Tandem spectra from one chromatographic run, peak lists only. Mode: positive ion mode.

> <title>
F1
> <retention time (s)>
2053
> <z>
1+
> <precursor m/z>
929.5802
m/z (Th)       abundance (%)
591.261        21
592.264        6
609.272        7
651.282        100
652.285        32
//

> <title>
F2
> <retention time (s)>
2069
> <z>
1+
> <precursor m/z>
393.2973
m/z (Th)       abundance (%)
118.140        5
149.023        14
150.027        6
248.977        4
249.998        4
252.313        6
255.204        4
257.180        5
257.203        4
257.284        7
257.303        6
281.172        100
282.175        10
284.066        14
379.867        4
389.831        9
393.299        4
//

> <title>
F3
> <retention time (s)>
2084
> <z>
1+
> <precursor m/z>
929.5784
m/z (Th)       abundance (%)
591.260        21
592.263        6
609.270        7
651.280        100
652.283        30
//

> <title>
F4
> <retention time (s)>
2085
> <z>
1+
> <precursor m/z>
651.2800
m/z (Th)       abundance (%)
503.244        5
591.260        18
608.263        6
609.270        100
610.273        28
//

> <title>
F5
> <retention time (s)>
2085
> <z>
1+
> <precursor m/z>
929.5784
m/z (Th)       abundance (%)
591.260        19
592.263        8
609.270        6
651.280        100
652.283        38
653.287        4
//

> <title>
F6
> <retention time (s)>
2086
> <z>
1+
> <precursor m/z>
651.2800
m/z (Th)       abundance (%)
503.244        6
591.260        22
592.264        5
608.263        4
609.270        100
610.273        36
//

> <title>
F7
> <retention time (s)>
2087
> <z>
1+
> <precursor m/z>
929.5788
m/z (Th)       abundance (%)
591.260        21
592.263        7
609.270        7
651.280        100
652.283        30
//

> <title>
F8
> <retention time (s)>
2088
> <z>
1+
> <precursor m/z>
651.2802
m/z (Th)       abundance (%)
503.244        5
591.260        17
608.263        6
609.270        100
610.273        27
//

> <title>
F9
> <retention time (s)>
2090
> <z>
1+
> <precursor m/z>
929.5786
m/z (Th)       abundance (%)
591.260        21
592.263        6
609.270        7
651.280        100
652.284        29
//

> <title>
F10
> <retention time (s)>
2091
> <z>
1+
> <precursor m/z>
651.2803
m/z (Th)       abundance (%)
503.244        5
591.260        17
608.263        6
609.270        100
610.273        28
//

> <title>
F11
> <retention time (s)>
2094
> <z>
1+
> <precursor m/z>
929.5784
m/z (Th)       abundance (%)
591.260        19
592.263        8
609.270        6
651.280        100
652.284        39
653.287        4
//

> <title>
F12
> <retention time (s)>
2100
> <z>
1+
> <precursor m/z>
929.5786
m/z (Th)       abundance (%)
591.260        19
592.263        8
609.270        6
651.281        100
652.284        36
//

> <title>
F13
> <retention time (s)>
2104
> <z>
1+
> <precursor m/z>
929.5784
m/z (Th)       abundance (%)
591.261        19
592.264        7
609.271        6
651.281        100
652.284        38
//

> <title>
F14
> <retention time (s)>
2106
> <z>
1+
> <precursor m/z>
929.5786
m/z (Th)       abundance (%)
591.261        19
592.264        7
609.271        6
651.281        100
652.284        37
//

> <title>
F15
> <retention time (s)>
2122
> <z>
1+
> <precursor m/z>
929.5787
m/z (Th)       abundance (%)
591.261        22
592.265        6
609.271        8
651.281        100
652.285        30
//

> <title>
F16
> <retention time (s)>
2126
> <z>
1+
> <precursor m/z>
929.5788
m/z (Th)       abundance (%)
591.261        21
592.264        7
609.271        7
651.281        100
652.285        31
//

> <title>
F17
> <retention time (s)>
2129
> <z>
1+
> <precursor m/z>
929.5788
m/z (Th)       abundance (%)
591.261        21
592.265        6
609.271        7
651.282        100
652.285        30
//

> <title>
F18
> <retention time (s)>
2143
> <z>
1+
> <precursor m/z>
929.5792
m/z (Th)       abundance (%)
591.261        19
592.265        8
609.271        6
651.282        100
652.285        37
//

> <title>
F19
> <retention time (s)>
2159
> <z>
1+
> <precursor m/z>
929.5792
m/z (Th)       abundance (%)
591.262        19
592.265        8
609.272        6
651.282        100
652.285        38
//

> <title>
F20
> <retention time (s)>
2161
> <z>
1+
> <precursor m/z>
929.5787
m/z (Th)       abundance (%)
591.261        21
592.264        7
609.271        8
651.282        100
652.285        29
//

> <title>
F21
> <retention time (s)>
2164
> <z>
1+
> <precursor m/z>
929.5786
m/z (Th)       abundance (%)
591.262        22
592.265        7
609.272        8
651.282        100
652.285        31
//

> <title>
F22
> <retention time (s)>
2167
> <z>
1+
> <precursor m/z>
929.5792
m/z (Th)       abundance (%)
591.262        21
592.265        7
609.272        8
651.282        100
652.285        31
//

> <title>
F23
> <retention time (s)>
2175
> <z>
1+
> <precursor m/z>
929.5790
m/z (Th)       abundance (%)
591.262        20
592.265        8
609.272        6
651.282        100
652.285        39
653.289        5
//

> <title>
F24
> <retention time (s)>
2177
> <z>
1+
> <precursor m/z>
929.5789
m/z (Th)       abundance (%)
591.261        20
592.265        8
609.271        7
651.282        100
652.285        40
653.289        5
//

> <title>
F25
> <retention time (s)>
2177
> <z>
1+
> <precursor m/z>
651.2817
m/z (Th)       abundance (%)
503.245        5
591.261        18
592.266        5
608.265        6
609.272        100
610.275        37
//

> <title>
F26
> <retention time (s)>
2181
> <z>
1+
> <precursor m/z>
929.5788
m/z (Th)       abundance (%)
591.262        20
592.265        8
609.272        6
651.282        100
652.285        42
653.289        5
//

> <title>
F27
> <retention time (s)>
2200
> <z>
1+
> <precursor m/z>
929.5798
m/z (Th)       abundance (%)
591.261        20
592.265        6
609.272        8
651.282        100
652.285        30
//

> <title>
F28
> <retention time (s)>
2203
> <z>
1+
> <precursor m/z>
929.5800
m/z (Th)       abundance (%)
591.262        21
592.265        7
609.272        7
651.282        100
652.285        30
//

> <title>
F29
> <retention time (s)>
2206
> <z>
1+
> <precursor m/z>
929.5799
m/z (Th)       abundance (%)
591.262        20
592.265        6
609.272        8
651.282        100
652.285        31
//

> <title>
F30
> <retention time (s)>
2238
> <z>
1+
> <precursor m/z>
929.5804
m/z (Th)       abundance (%)
591.261        21
592.265        7
609.272        8
651.282        100
652.285        32
//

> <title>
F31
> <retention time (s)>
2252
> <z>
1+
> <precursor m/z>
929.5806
m/z (Th)       abundance (%)
591.261        20
592.265        6
609.272        11
651.282        100
652.285        32
//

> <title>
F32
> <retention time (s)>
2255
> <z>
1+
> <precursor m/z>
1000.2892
m/z (Th)       abundance (%)
284.067        8
299.062        16
342.998        7
355.071        54
356.071        10
359.029        26
360.030        5
371.102        26
372.103        4
429.089        100
430.090        34
445.121        16
446.121        5
503.108        72
504.109        35
646.069        4
963.253        50
964.253        27
//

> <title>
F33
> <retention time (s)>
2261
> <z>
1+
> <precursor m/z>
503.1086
m/z (Th)       abundance (%)
165.984        5
257.179        4
257.198        5
257.232        5
257.295        5
284.067        15
299.062        100
335.182        6
342.234        4
348.666        4
389.781        12
389.834        4
415.038        13
418.691        7
472.659        7
//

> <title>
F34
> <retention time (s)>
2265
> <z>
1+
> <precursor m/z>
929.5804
m/z (Th)       abundance (%)
591.261        21
609.272        13
651.282        100
652.286        6
//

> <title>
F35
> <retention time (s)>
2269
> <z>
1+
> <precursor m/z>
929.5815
m/z (Th)       abundance (%)
284.067        4
591.261        22
609.272        14
651.282        100
652.286        10
//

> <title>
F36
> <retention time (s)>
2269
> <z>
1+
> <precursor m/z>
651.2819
m/z (Th)       abundance (%)
284.067        6
389.797        4
591.262        17
608.266        6
609.272        100
610.275        11
646.012        4
//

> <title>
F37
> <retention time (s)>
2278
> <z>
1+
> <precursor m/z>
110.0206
m/z (Th)       abundance (%)
52.941         6
75.012         7
87.004         9
89.956         14
92.992         8
96.010         16
99.014         17
110.021        100
//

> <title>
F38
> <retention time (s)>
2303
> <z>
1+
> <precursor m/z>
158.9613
m/z (Th)       abundance (%)
55.934         8
70.958         10
78.997         14
88.968         11
89.958         5
97.008         100
106.992        40
120.023        10
125.003        90
128.951        35
130.008        9
146.961        17
148.019        14
//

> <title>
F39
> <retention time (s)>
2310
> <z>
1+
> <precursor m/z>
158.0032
m/z (Th)       abundance (%)
78.997         15
88.968         4
89.957         4
97.008         97
106.992        48
120.024        10
125.003        100
128.951        5
130.008        11
148.018        18
158.002        11
//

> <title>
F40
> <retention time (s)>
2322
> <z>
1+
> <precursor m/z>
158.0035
m/z (Th)       abundance (%)
78.997         16
89.956         5
97.008         100
106.992        45
120.024        9
125.003        93
130.008        8
148.019        11
158.003        11
//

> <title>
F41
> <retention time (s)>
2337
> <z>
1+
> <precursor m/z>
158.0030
m/z (Th)       abundance (%)
78.997         17
89.953         5
97.008         100
106.992        40
120.023        9
125.003        95
128.951        6
130.008        9
148.018        14
158.002        7
//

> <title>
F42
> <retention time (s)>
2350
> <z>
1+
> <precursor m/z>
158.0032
m/z (Th)       abundance (%)
78.997         13
89.951         5
97.008         100
106.992        43
120.024        10
125.003        81
128.951        5
130.008        6
148.019        10
158.003        6
//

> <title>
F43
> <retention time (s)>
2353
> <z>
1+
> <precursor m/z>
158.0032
m/z (Th)       abundance (%)
55.934         5
78.997         17
89.951         5
97.008         100
106.992        45
120.024        11
125.003        96
128.951        5
146.960        6
148.018        9
158.003        7
//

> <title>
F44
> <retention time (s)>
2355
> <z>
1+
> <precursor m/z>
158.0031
m/z (Th)       abundance (%)
78.997         16
89.956         6
97.008         100
106.992        45
120.024        12
125.003        100
128.951        8
130.008        7
146.961        5
148.018        10
158.002        7
//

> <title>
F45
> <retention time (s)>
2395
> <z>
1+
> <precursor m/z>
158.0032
m/z (Th)       abundance (%)
50.907         4
63.084         4
78.997         14
89.955         10
90.089         5
97.008         100
106.992        50
120.937        5
125.003        96
132.837        5
148.019        13
158.003        8
//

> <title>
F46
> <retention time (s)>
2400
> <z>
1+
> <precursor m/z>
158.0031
m/z (Th)       abundance (%)
55.935         6
57.958         4
75.882         4
78.997         15
84.942         4
89.955         9
95.960         5
97.008         100
106.992        40
120.023        8
125.003        98
126.845        4
148.019        14
151.915        5
152.190        4
158.003        6
//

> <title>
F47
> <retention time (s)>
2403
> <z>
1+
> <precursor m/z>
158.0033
m/z (Th)       abundance (%)
59.045         5
60.058         4
72.937         5
78.997         14
89.923         5
97.008         100
106.992        39
125.003        86
125.920        4
130.008        6
148.019        10
158.002        7
//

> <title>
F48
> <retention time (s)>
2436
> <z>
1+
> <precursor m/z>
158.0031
m/z (Th)       abundance (%)
55.891         4
56.912         5
63.902         5
69.091         6
78.997         14
89.953         8
92.004         4
96.966         5
97.008         100
105.916        5
106.992        49
120.024        8
125.003        92
130.008        9
141.823        6
148.018        13
158.004        8
//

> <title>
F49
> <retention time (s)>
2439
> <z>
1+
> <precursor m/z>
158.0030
m/z (Th)       abundance (%)
50.077         4
62.898         5
71.016         5
78.997         17
81.025         5
81.101         4
89.954         7
93.026         4
97.008         100
100.979        5
106.992        40
107.887        5
108.040        5
120.024        6
125.003        82
128.951        6
136.994        4
148.018        8
//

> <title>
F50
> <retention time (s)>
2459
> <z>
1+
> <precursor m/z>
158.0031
m/z (Th)       abundance (%)
78.997         22
81.991         6
89.956         7
97.008         97
106.992        46
120.023        13
125.003        100
125.919        6
132.010        7
141.119        6
148.018        9
152.996        5
//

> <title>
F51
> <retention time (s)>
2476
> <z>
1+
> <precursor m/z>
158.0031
m/z (Th)       abundance (%)
55.065         6
59.997         5
78.997         20
88.968         5
89.954         7
97.008         100
103.042        5
104.017        5
106.992        35
108.922        5
120.024        9
123.992        5
125.003        91
138.840        5
143.895        7
144.120        5
149.883        5
149.974        5
//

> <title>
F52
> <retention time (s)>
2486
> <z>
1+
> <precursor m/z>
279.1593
m/z (Th)       abundance (%)
89.955         5
149.023        100
250.032        5
257.242        4
//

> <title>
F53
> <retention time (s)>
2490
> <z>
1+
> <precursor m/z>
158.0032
m/z (Th)       abundance (%)
68.038         6
74.912         6
78.997         12
89.955         8
89.980         5
97.008         97
98.032         6
102.968        5
106.992        44
120.024        14
125.003        100
128.951        7
143.897        7
148.018        11
//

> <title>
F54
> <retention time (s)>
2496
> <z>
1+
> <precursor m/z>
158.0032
m/z (Th)       abundance (%)
52.053         6
69.939         6
71.016         6
71.103         6
72.059         6
78.997         16
89.955         12
90.992         7
97.008         100
106.992        41
109.980        6
111.119        10
125.003        93
128.951        8
132.043        6
146.858        8
148.019        9
148.979        8
//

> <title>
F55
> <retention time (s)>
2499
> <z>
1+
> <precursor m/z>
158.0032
m/z (Th)       abundance (%)
55.944         5
63.094         6
64.982         7
73.024         7
78.997         12
81.015         6
89.955         11
97.008         100
106.992        40
120.024        9
124.922        6
125.003        91
133.825        6
148.019        13
//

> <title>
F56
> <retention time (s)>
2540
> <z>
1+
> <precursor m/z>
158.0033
m/z (Th)       abundance (%)
51.070         6
51.928         6
56.060         6
71.040         6
74.897         6
78.997         17
80.949         7
89.953         13
96.898         7
97.008         100
98.116         6
106.953        6
106.992        39
117.002        6
125.003        89
127.118        6
131.032        7
133.026        6
//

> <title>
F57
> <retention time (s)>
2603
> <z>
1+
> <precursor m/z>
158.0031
m/z (Th)       abundance (%)
58.012         5
66.920         6
75.034         7
76.904         6
78.964         6
82.096         6
89.950         10
91.882         6
97.008         100
104.089        6
106.992        35
124.025        7
125.003        75
125.919        8
139.959        8
148.843        6
149.017        6
153.006        7
//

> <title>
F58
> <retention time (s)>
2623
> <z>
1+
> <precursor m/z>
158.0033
m/z (Th)       abundance (%)
51.955         6
54.978         7
78.997         16
89.949         11
97.008         100
106.992        34
109.931        6
120.024        8
125.003        91
140.844        7
//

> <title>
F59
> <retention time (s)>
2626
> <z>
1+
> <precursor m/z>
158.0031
m/z (Th)       abundance (%)
67.005         7
68.055         7
69.935         7
71.922         6
78.997         20
84.007         6
89.950         11
97.008         100
106.992        44
119.926        8
121.925        6
125.003        71
136.827        7
148.018        12
150.924        7
//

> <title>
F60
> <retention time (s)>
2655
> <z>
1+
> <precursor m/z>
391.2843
m/z (Th)       abundance (%)
134.033        5
149.023        100
167.034        19
186.953        5
248.741        5
257.245        7
257.275        6
257.288        10
262.163        5
272.767        6
276.137        5
279.158        14
284.066        20
309.325        6
313.286        6
348.149        5
389.724        6
389.766        16
//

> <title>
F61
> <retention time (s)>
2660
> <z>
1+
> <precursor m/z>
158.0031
m/z (Th)       abundance (%)
56.981         6
58.036         6
78.997         12
81.920         7
87.943         6
89.948         9
90.929         7
94.928         6
97.008         100
106.992        37
111.124        6
114.040        6
125.003        81
125.925        7
126.849        6
//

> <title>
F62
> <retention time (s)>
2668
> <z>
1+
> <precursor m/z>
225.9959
m/z (Th)       abundance (%)
61.070         5
68.043         5
89.948         6
111.094        5
116.148        5
133.165        5
141.863        4
143.872        6
146.149        5
159.065        6
184.969        100
200.173        5
200.219        5
202.980        11
//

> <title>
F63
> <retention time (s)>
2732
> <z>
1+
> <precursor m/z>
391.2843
m/z (Th)       abundance (%)
125.907        10
138.074        7
149.023        100
167.034        22
182.062        6
237.099        7
257.209        9
257.264        7
271.342        7
271.705        7
279.159        17
279.712        6
284.066        26
286.770        6
335.170        8
358.024        9
359.032        7
389.765        19
//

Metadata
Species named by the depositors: Actinobacteria
Project: Awakening ancient polar Actinobacteria: diversity, evolution and specialized metabolite potential
